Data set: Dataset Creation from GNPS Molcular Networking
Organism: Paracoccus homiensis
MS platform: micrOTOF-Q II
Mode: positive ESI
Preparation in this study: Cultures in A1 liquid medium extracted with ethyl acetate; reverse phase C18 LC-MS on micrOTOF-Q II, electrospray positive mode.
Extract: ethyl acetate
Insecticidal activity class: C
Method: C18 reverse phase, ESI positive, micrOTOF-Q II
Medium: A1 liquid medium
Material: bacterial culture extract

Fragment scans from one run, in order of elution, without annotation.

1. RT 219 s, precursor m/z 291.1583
mz_values = { 95.0623,103.0516,109.0682,112.0411,120.0396,123.0827,137.0155,146.0757,151.1102,195.1518,255.1728,259.1117,262.1142,274.1404 };
intensity_values = { 688,649,571,545,999,532,649,700,623,688,726,662,545,662 };

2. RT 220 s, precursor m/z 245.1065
mz_values = { 97.0685,98.0567,108.0686,109.0467,110.0238,111.0507,117.0526,125.0693,126.0713,127.0507,128.0510,153.1008,181.0995,182.1022 };
intensity_values = { 18,103,18,17,66,19,21,999,106,284,20,28,378,39 };

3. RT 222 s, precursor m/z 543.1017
mz_values = { 296.1231,297.0948,298.1221,299.0142,300.1139,317.0226,318.0250,319.0222,340.0405,426.0651,443.0720,479.1076,480.1080,543.1017 };
intensity_values = { 99,160,130,208,106,355,168,111,133,136,95,162,174,999 };

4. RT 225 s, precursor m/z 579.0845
mz_values = { 286.9846,299.0112,317.0243,333.0969,334.1517,334.9917,335.1472,335.9920,336.9857,340.0365,376.0204,542.0914,543.1071,544.1042 };
intensity_values = { 85,103,510,139,137,999,125,223,241,197,86,113,409,110 };

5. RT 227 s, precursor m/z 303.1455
mz_values = { 107.0510,110.0701,117.0589,123.0713,188.0219,243.0928,257.1439,258.0890,267.1133,272.2302,274.0254,285.1405,301.1140,303.1464 };
intensity_values = { 39,48,40,40,48,35,33,36,35,34,35,49,65,999 };

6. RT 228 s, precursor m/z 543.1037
mz_values = { 112.0501,267.0669,283.0859,296.0913,297.1172,298.0682,299.0930,300.1028,301.1190,302.1035,303.1401,317.0145,358.1037,481.1423 };
intensity_values = { 409,340,452,936,351,356,590,531,781,595,877,999,383,345 };

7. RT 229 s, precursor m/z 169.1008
mz_values = { 96.0746,97.0784,98.0557,99.0575,106.0589,108.0626,109.0771,113.0996,114.1094,115.0487,120.0779,121.0702,139.0795,142.1044 };
intensity_values = { 921,225,999,312,147,576,129,264,153,162,138,207,132,216 };

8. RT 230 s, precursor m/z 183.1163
mz_values = { 94.0180,94.0703,97.0702,100.0707,108.0621,110.0394,113.9638,119.0624,121.0832,123.0742,124.0690,127.0476,135.0867,138.0869 };
intensity_values = { 266,191,294,999,231,271,214,231,243,196,294,202,283,277 };

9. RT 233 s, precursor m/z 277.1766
mz_values = { 95.0226,98.0945,99.0858,100.0689,106.0555,107.0415,108.0434,110.0620,119.0332,140.9899,149.9779,186.1462,260.1423,277.1766 };
intensity_values = { 266,272,435,324,363,532,240,513,298,324,266,298,454,999 };

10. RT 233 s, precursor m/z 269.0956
mz_values = { 95.0248,99.0972,100.0721,101.0726,102.0495,104.0527,106.0590,107.0480,108.0720,112.0479,130.0637,148.0382,150.0366,220.0859 };
intensity_values = { 56,51,999,80,47,48,102,74,85,144,126,51,49,46 };

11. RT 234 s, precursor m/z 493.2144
mz_values = { 99.0888,101.0682,102.0791,125.0718,127.0847,128.0849,130.0584,138.0909,139.1060,155.1165,181.1078,183.1156,247.1147,268.0837 };
intensity_values = { 606,594,138,871,999,156,152,338,164,219,231,650,344,142 };

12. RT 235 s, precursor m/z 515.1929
mz_values = { 112.0477,127.0496,130.0588,266.0819,267.0813,268.0838,269.0882,270.1068,271.0933,272.0593,273.1182,311.1164,319.0373,342.0696 };
intensity_values = { 90,30,28,27,204,52,999,138,118,42,29,28,38,34 };

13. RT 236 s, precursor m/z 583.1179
mz_values = { 97.0294,272.1112,319.0904,324.0522,333.0783,336.0904,337.0141,338.0150,338.1420,339.1092,340.1334,376.0192,545.1005,547.1364 };
intensity_values = { 303,208,251,335,204,262,780,277,259,233,952,255,222,999 };

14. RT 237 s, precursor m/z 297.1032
mz_values = { 96.0741,98.0619,100.0788,107.0492,110.0623,116.0410,117.0529,121.0464,122.0640,163.9775,237.1307,267.0735,278.0891,281.0956 };
intensity_values = { 574,449,999,474,936,524,374,562,637,487,512,412,412,811 };

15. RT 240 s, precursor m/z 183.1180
mz_values = { 94.0633,95.0577,97.0072,98.9994,99.0842,100.0716,102.0895,107.0573,108.0706,112.0329,123.0715,124.0700,127.0511,138.0809 };
intensity_values = { 305,256,238,244,347,268,999,658,585,299,238,231,256,250 };

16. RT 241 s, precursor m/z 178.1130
mz_values = { 100.0729,106.0386,107.0446,108.0554,109.0569,119.0343,120.0513,121.0549,123.0494,133.0507,134.0562,135.0654,136.0700,163.0814 };
intensity_values = { 165,999,359,701,93,84,74,63,65,314,417,641,61,142 };

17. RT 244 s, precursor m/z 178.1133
mz_values = { 94.0364,106.0393,107.0463,108.0553,109.0605,121.0520,123.0424,133.0493,134.0574,135.0654,136.0702,163.0907,176.0940,178.1104 };
intensity_values = { 69,999,382,833,75,57,77,277,339,535,94,75,40,500 };

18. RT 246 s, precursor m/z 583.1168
mz_values = { 269.0905,319.0495,334.1004,335.9987,337.0011,337.1316,338.0878,339.0636,340.1452,342.0569,355.0109,378.0319,547.1230,548.1424 };
intensity_values = { 174,269,284,290,706,947,316,182,362,348,605,214,999,206 };

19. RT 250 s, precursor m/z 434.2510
mz_values = { 98.0566,99.0875,104.0462,110.0556,111.0434,112.0917,118.0843,126.0899,154.0826,263.1625,264.1534,296.0676,417.1937,434.2493 };
intensity_values = { 110,37,22,78,33,24,35,55,33,195,33,22,32,999 };

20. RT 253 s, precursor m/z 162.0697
mz_values = { 93.0453,94.0475,103.0350,119.0432,120.0533,120.1612,121.0588,135.0531,144.0545,162.0680 };
intensity_values = { 128,33,32,26,999,28,121,27,36,168 };

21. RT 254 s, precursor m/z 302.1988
mz_values = { 99.0112,101.0222,102.0884,103.0892,105.0665,110.0612,112.0702,120.0411,123.1107,144.0349,271.0461,275.1501,300.1295,302.1952 };
intensity_values = { 34,30,707,92,34,43,38,45,80,31,37,44,43,999 };

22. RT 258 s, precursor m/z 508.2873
mz_values = { 95.0221,110.0598,112.0538,154.0854,263.1630,277.1317,280.1575,285.1253,300.0964,337.1992,346.0540,417.0931,506.2283,508.2836 };
intensity_values = { 73,106,305,125,121,180,97,88,110,186,74,77,106,999 };

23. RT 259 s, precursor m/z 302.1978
mz_values = { 91.0517,95.0347,101.0235,102.0886,103.0924,104.0990,111.0211,128.1111,132.0963,136.0654,266.0587,284.0971,285.0804,300.1879 };
intensity_values = { 26,29,56,999,50,31,27,46,33,32,24,27,30,31 };

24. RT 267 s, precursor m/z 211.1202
mz_values = { 98.0586,107.0578,108.0608,109.0812,113.0747,114.1300,115.0515,123.0963,124.0798,127.1059,129.0611,139.0618,149.1047,170.1241 };
intensity_values = { 999,405,207,221,437,368,635,359,350,221,244,203,364,212 };

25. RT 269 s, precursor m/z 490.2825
mz_values = { 107.0445,113.0356,114.0548,132.0436,136.0746,137.0810,259.0768,264.0263,264.1168,271.0666,277.1241,278.1234,326.0385,485.5418 };
intensity_values = { 341,120,95,91,103,87,93,100,112,169,999,284,91,105 };

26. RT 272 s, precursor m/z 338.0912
mz_values = { 107.0523,110.0528,127.0353,146.0507,206.0452,263.1335,275.1186,277.0861,279.0757,305.0586,320.1516,321.9669,336.1528,338.0890 };
intensity_values = { 110,153,88,83,119,92,104,110,138,93,113,97,185,999 };

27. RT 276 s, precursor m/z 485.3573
mz_values = { 102.0879,107.0535,108.0539,114.0574,119.0528,123.0839,146.0617,271.0685,277.1146,278.1200,279.1230,302.1929,483.2241,485.3553 };
intensity_values = { 112,90,28,50,25,34,36,26,999,175,21,39,34,472 };

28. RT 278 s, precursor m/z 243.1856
mz_values = { 95.0798,100.0701,102.0881,103.0883,104.0081,106.0639,110.0613,113.0378,115.0554,118.0648,123.1143,128.1085,130.0678,153.0949 };
intensity_values = { 44,36,999,48,18,27,17,17,24,19,129,20,19,16 };

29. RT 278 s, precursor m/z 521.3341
mz_values = { 102.0870,107.0533,110.0660,285.1330,293.1173,298.0702,299.1121,300.0567,309.0772,313.1212,316.1154,485.3557,486.3606,487.3585 };
intensity_values = { 155,15,12,13,17,30,17,12,14,16,19,999,256,34 };

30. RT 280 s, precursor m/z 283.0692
mz_values = { 95.0581,106.0603,108.0552,109.0813,110.0685,122.0687,123.0783,124.0788,143.9970,257.1360,265.0589,267.0635,268.1206,283.0702 };
intensity_values = { 56,30,48,37,127,294,663,65,41,30,247,28,32,999 };

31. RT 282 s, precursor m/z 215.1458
mz_values = { 94.0558,101.0611,105.0591,106.0596,107.0507,109.0569,111.0518,113.0848,114.0887,130.0610,131.0580,134.0710,141.0972,169.1285 };
intensity_values = { 940,470,639,419,779,595,852,551,793,838,602,485,999,896 };

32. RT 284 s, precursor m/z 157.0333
mz_values = { 94.0374,97.0055,98.0119,108.9699,109.0531,110.0950,125.0042,125.1168,126.0985,140.0204,142.0096 };
intensity_values = { 999,339,73,42,56,33,408,31,23,94,263 };

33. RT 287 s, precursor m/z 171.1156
mz_values = { 90.0440,94.0732,98.0927,100.0699,101.0662,107.0479,107.9553,109.0793,110.0788,112.0144,112.0793,113.0322,145.0353,171.1178 };
intensity_values = { 144,79,999,909,170,166,47,94,133,155,43,202,61,133 };

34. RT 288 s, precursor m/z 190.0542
mz_values = { 95.0054,100.0726,101.0169,102.0334,104.0615,113.0261,115.0436,117.0591,128.0452,129.0422,130.0590,135.0894,146.0577,147.0999 };
intensity_values = { 252,184,179,303,235,235,312,440,999,230,273,222,474,209 };

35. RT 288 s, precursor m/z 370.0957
mz_values = { 94.9895,97.0050,108.0601,111.0243,118.0617,124.0737,125.0041,140.0314,142.0006,282.1628,308.0760,325.1222,333.0270,368.1320 };
intensity_values = { 460,999,250,298,381,228,416,377,280,311,298,241,254,758 };

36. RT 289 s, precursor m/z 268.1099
mz_values = { 95.0151,103.0425,106.0613,107.0638,108.0470,115.0553,116.0459,117.0567,120.0481,123.0843,128.0461,143.0773,195.0933,268.1087 };
intensity_values = { 47,127,131,48,82,85,129,52,95,44,86,48,46,999 };

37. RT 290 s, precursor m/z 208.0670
mz_values = { 91.0474,92.0518,101.0343,102.0373,103.0513,115.0465,117.0584,118.0634,128.0473,129.0452,130.0373,132.0644,146.0594,147.0643 };
intensity_values = { 691,146,96,150,248,87,632,194,999,496,218,87,794,103 };

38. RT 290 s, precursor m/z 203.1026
mz_values = { 91.0555,94.0526,99.0275,101.0529,103.0469,104.0446,109.0254,111.0447,121.0606,123.0760,125.0679,131.0494,134.0516,158.1053 };
intensity_values = { 117,225,122,236,381,322,145,609,120,999,137,122,128,122 };

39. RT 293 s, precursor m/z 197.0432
mz_values = { 93.0496,94.0482,98.0588,100.0747,101.0704,106.0593,108.0743,110.0586,111.0048,119.0623,120.0683,121.0742,126.0660,136.0216 };
intensity_values = { 999,389,599,256,266,610,518,287,405,927,738,389,246,640 };

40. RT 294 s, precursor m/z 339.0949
mz_values = { 98.1000,107.0509,111.0432,130.0552,232.0926,275.1042,277.0951,278.0971,279.0942,290.0987,304.0743,322.1093,323.0551,324.2008 };
intensity_values = { 85,43,38,38,55,55,999,185,84,60,57,73,39,67 };

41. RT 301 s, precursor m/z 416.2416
mz_values = { 100.0747,110.0577,113.0359,118.0783,126.0883,257.9451,289.1696,308.9902,309.1224,338.0778,396.1918,398.2230,414.1065,416.2374 };
intensity_values = { 22,148,35,26,36,25,47,52,25,25,23,68,29,999 };

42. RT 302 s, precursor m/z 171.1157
mz_values = { 91.0523,94.0482,95.0378,97.0605,98.0900,101.0271,102.0431,103.0477,107.0502,113.0291,114.0993,115.0845,126.0785,138.0764 };
intensity_values = { 92,89,87,320,999,103,265,92,125,125,192,260,76,244 };

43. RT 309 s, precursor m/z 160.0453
mz_values = { 99.0213,102.1119,106.0462,108.9512,109.0292,111.0610,115.0796,116.0431,117.0581,132.0358,132.1154,145.0824,149.0812 };
intensity_values = { 280,440,490,529,460,340,290,509,999,519,130,250,280 };

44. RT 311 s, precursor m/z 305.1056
mz_values = { 91.0501,94.0629,97.0026,115.0548,116.0494,122.0670,123.0787,124.0750,146.0534,277.1115,278.1066,286.0264,286.1293,305.1060 };
intensity_values = { 31,34,55,26,26,41,27,37,29,491,60,27,43,999 };

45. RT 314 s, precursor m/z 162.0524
mz_values = { 89.0366,101.9780,102.0940,105.0677,106.0605,115.0543,116.0508,117.0671,120.0478,134.0542,135.0844,136.0288,144.0885,160.0873 };
intensity_values = { 999,113,252,938,356,356,426,96,625,269,278,356,339,243 };

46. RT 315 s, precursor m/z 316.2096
mz_values = { 94.0625,99.0479,120.0480,146.0587,182.0860,183.0522,251.0853,265.0980,283.1053,297.0983,299.0994,300.1015,301.1161,316.2063 };
intensity_values = { 107,111,62,170,66,104,67,192,126,70,624,233,999,623 };

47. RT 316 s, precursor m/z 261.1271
mz_values = { 91.0509,92.0513,96.0708,101.0670,103.0536,107.0483,108.0562,113.0696,120.0776,121.0782,130.0635,136.0728,141.1000,197.1274 };
intensity_values = { 574,61,89,137,208,999,59,135,55,92,331,180,79,84 };

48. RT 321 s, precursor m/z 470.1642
mz_values = { 107.0481,108.0515,109.0695,113.0308,121.0501,124.0522,138.0163,165.0213,177.0653,261.1220,262.1256,263.0706,305.1237,468.1579 };
intensity_values = { 553,456,309,397,528,356,421,403,540,999,952,309,515,353 };

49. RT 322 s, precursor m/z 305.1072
mz_values = { 97.0142,105.0542,111.0235,122.0707,123.0756,124.0829,259.0967,260.0875,262.0914,277.1095,278.1094,279.1117,303.1336,305.1052 };
intensity_values = { 14,15,19,76,59,46,15,33,15,390,89,38,22,999 };

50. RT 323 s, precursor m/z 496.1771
mz_values = { 98.0600,107.0470,108.0590,112.0477,113.0677,120.0731,136.0731,137.0235,261.1206,262.1250,268.1025,282.1824,360.1486,496.1731 };
intensity_values = { 49,250,44,36,67,56,33,55,618,75,30,218,79,999 };

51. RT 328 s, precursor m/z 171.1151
mz_values = { 95.0438,97.0598,98.0205,98.0900,99.0743,104.0526,108.0883,110.0568,112.0280,113.0320,114.0956,115.0505,126.0860,171.1175 };
intensity_values = { 97,328,90,999,104,113,196,97,99,157,584,291,219,92 };

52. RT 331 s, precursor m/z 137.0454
mz_values = { 93.5904,93.6658,120.0410,120.5319,123.0632,137.0488 };
intensity_values = { 152,62,999,152,419,428 };

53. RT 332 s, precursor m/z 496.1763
mz_values = { 98.0591,107.0479,112.1103,136.0728,137.0218,261.1216,262.1275,265.1534,282.1789,283.1852,360.1559,362.1590,479.1403,496.1735 };
intensity_values = { 23,64,33,34,190,174,32,19,216,29,54,13,13,999 };

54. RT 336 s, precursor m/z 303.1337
mz_values = { 98.0505,107.0470,115.0506,119.0495,123.0796,130.0648,136.0736,258.1234,261.1189,262.1227,285.1232,286.1243,287.1359,303.1343 };
intensity_values = { 96,142,90,72,54,44,34,36,236,52,999,321,34,615 };

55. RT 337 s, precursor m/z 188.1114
mz_values = { 101.0401,103.0462,104.0486,105.0394,115.0507,116.0502,126.1045,130.0641,132.0752,141.0709,142.0582,160.0708,169.0843,170.0895 };
intensity_values = { 52,304,51,51,999,356,62,657,50,51,52,54,82,149 };

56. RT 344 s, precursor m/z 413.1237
mz_values = { 98.0572,108.0686,117.0559,121.0704,154.0662,182.0880,264.0815,265.0832,266.0900,267.0912,381.1538,393.1289,411.1790,413.1284 };
intensity_values = { 40,30,164,27,27,27,49,999,644,83,38,31,29,173 };

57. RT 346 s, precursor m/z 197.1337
mz_values = { 97.0356,98.0544,100.0710,101.0738,108.0755,110.0664,112.0287,113.0307,124.1086,141.1381,152.1084,153.0628,154.0731,169.1303 };
intensity_values = { 231,556,930,149,86,87,83,104,999,146,85,154,373,229 };

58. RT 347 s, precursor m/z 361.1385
mz_values = { 122.0557,154.0687,181.0683,200.0878,261.1186,271.1082,283.0986,291.0676,296.1202,298.1163,333.0458,341.1057,359.1242,361.1364 };
intensity_values = { 18,25,38,18,32,24,19,22,22,36,21,39,41,999 };

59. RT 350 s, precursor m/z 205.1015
mz_values = { 91.0497,92.0579,103.0516,104.0546,105.0624,114.0420,115.0540,117.0590,118.0621,120.0790,121.0869,130.0630,131.0530,132.0806 };
intensity_values = { 257,44,906,125,59,121,40,67,45,999,36,96,52,84 };

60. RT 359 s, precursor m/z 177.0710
mz_values = { 86.0583,92.0437,93.0533,102.0365,103.0485,104.0442,114.9458,117.0421,119.0499,120.0485,121.0891,123.0578,128.0414,130.0627 };
intensity_values = { 216,233,222,228,877,422,250,266,383,328,266,261,372,999 };

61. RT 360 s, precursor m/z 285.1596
mz_values = { 91.0522,95.0638,107.0482,108.0625,119.0614,130.0583,144.0563,168.0626,230.1135,267.1525,268.1213,269.0949,283.1384,285.1576 };
intensity_values = { 149,118,373,145,95,188,78,84,86,78,610,180,190,999 };

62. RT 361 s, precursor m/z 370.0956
mz_values = { 99.0280,107.0432,109.0163,111.0326,113.0514,115.0398,127.0157,129.0007,247.0644,275.0558,276.0700,306.0416,353.1458,368.1565 };
intensity_values = { 142,105,112,130,130,169,160,133,108,999,185,124,123,181 };

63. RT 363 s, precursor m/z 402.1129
mz_values = { 91.0432,95.0458,98.0568,103.0500,107.0474,108.0478,120.0780,124.1078,128.0491,135.0482,270.0761,288.0820,292.9886,402.1156 };
intensity_values = { 105,113,159,246,999,155,395,101,99,140,105,113,94,186 };

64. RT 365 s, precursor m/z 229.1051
mz_values = { 103.0510,107.0463,113.0696,114.0700,115.0518,128.0545,129.0565,130.0610,140.0506,154.0655,155.0684,181.0755,182.0874,211.0868 };
intensity_values = { 84,126,137,115,999,101,102,188,138,660,287,195,344,138 };

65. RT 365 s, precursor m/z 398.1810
mz_values = { 91.0480,95.0457,103.0574,104.0458,107.0484,115.0372,120.0859,122.0674,123.0766,251.1472,270.0813,279.0867,370.1875,379.1256 };
intensity_values = { 220,155,97,88,999,119,197,137,423,389,98,115,90,95 };

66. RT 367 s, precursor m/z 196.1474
mz_values = { 97.0442,98.0561,99.0571,100.0728,107.0551,109.0801,112.0246,121.0706,122.0700,124.1092,125.1039,141.1412,154.0742,169.1285 };
intensity_values = { 80,999,57,266,90,75,53,32,125,447,44,82,101,65 };

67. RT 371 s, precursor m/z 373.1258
mz_values = { 112.0525,120.0493,130.0656,268.0803,289.0874,313.1047,328.1052,329.0973,348.1668,354.1280,355.1284,356.1117,357.0559,371.1718 };
intensity_values = { 45,45,42,227,76,137,999,145,265,49,44,41,63,111 };

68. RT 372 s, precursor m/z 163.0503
mz_values = { 90.0301,93.0494,102.0857,103.0502,105.0341,107.0463,109.0307,119.0574,120.0539,146.0231,147.0278,159.0503 };
intensity_values = { 999,422,525,422,536,556,494,206,330,721,453,268 };

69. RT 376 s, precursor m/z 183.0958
mz_values = { 89.0330,90.0401,113.0347,114.0450,115.0526,116.0540,117.0570,128.0582,129.0585,132.0512,140.0491,141.0578,168.0664,183.0944 };
intensity_values = { 91,68,206,351,999,116,252,266,75,80,382,235,110,215 };

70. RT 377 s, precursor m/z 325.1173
mz_values = { 103.0519,115.0578,118.0514,122.0576,123.0739,130.0614,275.0735,279.1125,280.1054,281.0927,289.0968,293.1089,307.1051,325.1208 };
intensity_values = { 115,106,114,88,132,155,243,422,129,260,226,90,999,342 };

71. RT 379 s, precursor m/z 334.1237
mz_values = { 113.0327,115.0522,125.0775,130.0641,131.0689,141.0860,142.0571,169.0765,170.0845,269.0983,270.1211,271.1194,318.1105,332.1565 };
intensity_values = { 148,245,34,349,28,32,33,288,67,41,999,221,29,38 };

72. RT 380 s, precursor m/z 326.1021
mz_values = { 108.0511,130.0614,158.1148,247.0786,265.1027,275.1112,279.1158,281.0870,282.0844,289.0967,294.1184,307.1048,309.0930,310.0620 };
intensity_values = { 201,160,136,141,274,206,198,999,429,166,152,141,228,255 };

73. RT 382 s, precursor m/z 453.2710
mz_values = { 86.0565,111.0900,114.0845,115.0859,124.1099,126.1257,136.1105,143.0829,153.1382,154.1321,170.0735,181.1345,227.1478,228.1459 };
intensity_values = { 74,85,999,68,376,116,619,101,407,72,70,127,290,85 };

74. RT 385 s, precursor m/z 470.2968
mz_values = { 111.0914,114.0846,124.1096,126.1230,130.0643,131.0633,132.0758,136.1141,143.0846,153.1400,181.1331,227.1367,244.1036,468.1469 };
intensity_values = { 24,165,90,25,999,80,30,44,26,34,20,118,18,21 };

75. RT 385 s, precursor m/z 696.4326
mz_values = { 153.1382,181.1357,182.1355,227.1476,228.1484,453.2704,454.2722,455.2737 };
intensity_values = { 73,91,14,115,24,999,344,52 };

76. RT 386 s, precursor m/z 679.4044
mz_values = { 145.0678,169.1119,341.1513,346.1013,350.0927,393.0511,394.1338,433.1416,434.1722,453.1481,453.2705,454.1814,456.1388,643.1819 };
intensity_values = { 124,165,126,131,134,139,143,258,151,272,999,319,192,126 };

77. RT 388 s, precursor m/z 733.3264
mz_values = { 281.0583,299.0661,322.0830,348.0957,489.1765,505.1763,506.1801,507.1880,508.1877,509.1938,524.1935,525.1950,548.2109,549.2140 };
intensity_values = { 52,130,144,56,93,79,876,999,231,78,386,183,186,100 };

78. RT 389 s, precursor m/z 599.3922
mz_values = { 102.0879,103.0946,128.1049,268.0709,298.1890,354.9987,357.1133,371.1154,372.0719,373.1320,375.0865,377.1160,385.2643,599.3883 };
intensity_values = { 217,21,33,23,24,20,27,37,38,75,21,30,26,999 };

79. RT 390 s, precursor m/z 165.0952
mz_values = { 90.9833,93.0463,95.0300,102.0514,104.0602,105.0656,109.0048,111.0510,115.0522,116.0614,118.0743,119.0299,130.0340,140.0496 };
intensity_values = { 17,34,223,101,93,295,50,96,999,182,69,77,134,163 };

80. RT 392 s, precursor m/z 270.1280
mz_values = { 114.0513,116.0472,122.0654,124.0435,127.0351,128.0517,133.0758,154.0644,161.1758,181.0749,182.0870,253.0943,254.0906,268.1378 };
intensity_values = { 275,999,189,189,302,261,182,199,203,378,251,632,474,223 };

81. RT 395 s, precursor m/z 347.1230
mz_values = { 112.0798,271.0890,273.0500,276.0827,283.1097,293.1529,299.1520,305.1148,311.1207,314.1631,328.1264,329.0964,330.0981,331.0905 };
intensity_values = { 523,485,523,476,514,457,448,532,485,495,392,999,551,719 };

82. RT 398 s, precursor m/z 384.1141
mz_values = { 95.0542,99.0192,102.0052,111.0490,111.9966,122.0726,128.0603,131.0459,159.0466,242.9916,275.0584,321.1291,382.1303,384.1122 };
intensity_values = { 84,119,76,99,108,90,84,75,130,72,722,91,248,999 };

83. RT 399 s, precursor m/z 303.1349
mz_values = { 106.0627,107.0502,123.0645,124.0758,134.0584,135.0609,140.0637,152.0712,283.1081,284.1093,285.1255,286.1211,301.1171,303.1329 };
intensity_values = { 246,140,62,143,999,120,62,325,457,248,284,55,66,512 };

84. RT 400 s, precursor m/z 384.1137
mz_values = { 105.0675,111.0402,114.0214,115.0320,127.0203,128.0292,129.0034,144.0177,275.0572,277.0516,311.1168,366.1075,382.1364,384.1090 };
intensity_values = { 81,150,90,109,158,122,79,77,823,68,76,69,242,999 };

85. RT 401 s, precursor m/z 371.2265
mz_values = { 109.0980,111.0463,120.0436,133.0710,136.0698,259.0156,274.0890,293.0746,338.1043,339.0935,340.1464,352.0860,353.1082,369.1395 };
intensity_values = { 403,273,422,323,278,477,904,348,890,477,283,348,308,999 };

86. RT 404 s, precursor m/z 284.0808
mz_values = { 105.0558,108.0394,110.0494,115.0512,116.0563,117.9950,118.0618,121.0302,130.0590,135.0370,167.0656,237.0892,266.1094,282.0929 };
intensity_values = { 368,616,388,999,492,427,745,870,427,472,427,437,522,328 };

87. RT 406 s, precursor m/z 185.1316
mz_values = { 87.0973,95.0717,96.0744,98.0526,100.0700,108.0411,112.1070,113.0320,113.1123,114.0898,115.0568,122.1121,140.1089,141.1092 };
intensity_values = { 73,93,109,141,93,94,832,100,176,999,103,89,320,142 };

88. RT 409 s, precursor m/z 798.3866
mz_values = { 120.0792,261.1222,262.1252,263.1327,278.1468,521.2368,522.2397,523.2404 };
intensity_values = { 76,999,267,34,12,299,226,48 };

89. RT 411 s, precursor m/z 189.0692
mz_values = { 57.0798,89.0333,90.0292,101.0342,103.0458,105.0420,107.0715,116.0478,117.0450,128.0451,129.0540,130.0619,144.0449,172.0365 };
intensity_values = { 58,452,81,62,88,87,67,999,68,98,51,199,196,87 };

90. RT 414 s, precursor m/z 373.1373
mz_values = { 96.0390,112.0599,122.0677,123.0791,124.0767,259.0139,271.1020,275.1477,293.1586,294.1630,297.0779,357.1450,371.1820,373.1338 };
intensity_values = { 208,50,288,818,72,99,50,105,999,393,58,52,60,980 };

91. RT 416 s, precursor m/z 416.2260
mz_values = { 99.0398,102.0876,115.0352,137.0300,265.1434,266.0931,272.0951,282.1942,298.1895,308.1310,399.1440,400.1276,414.1613,416.2310 };
intensity_values = { 178,106,78,81,52,44,54,97,62,47,58,71,84,999 };
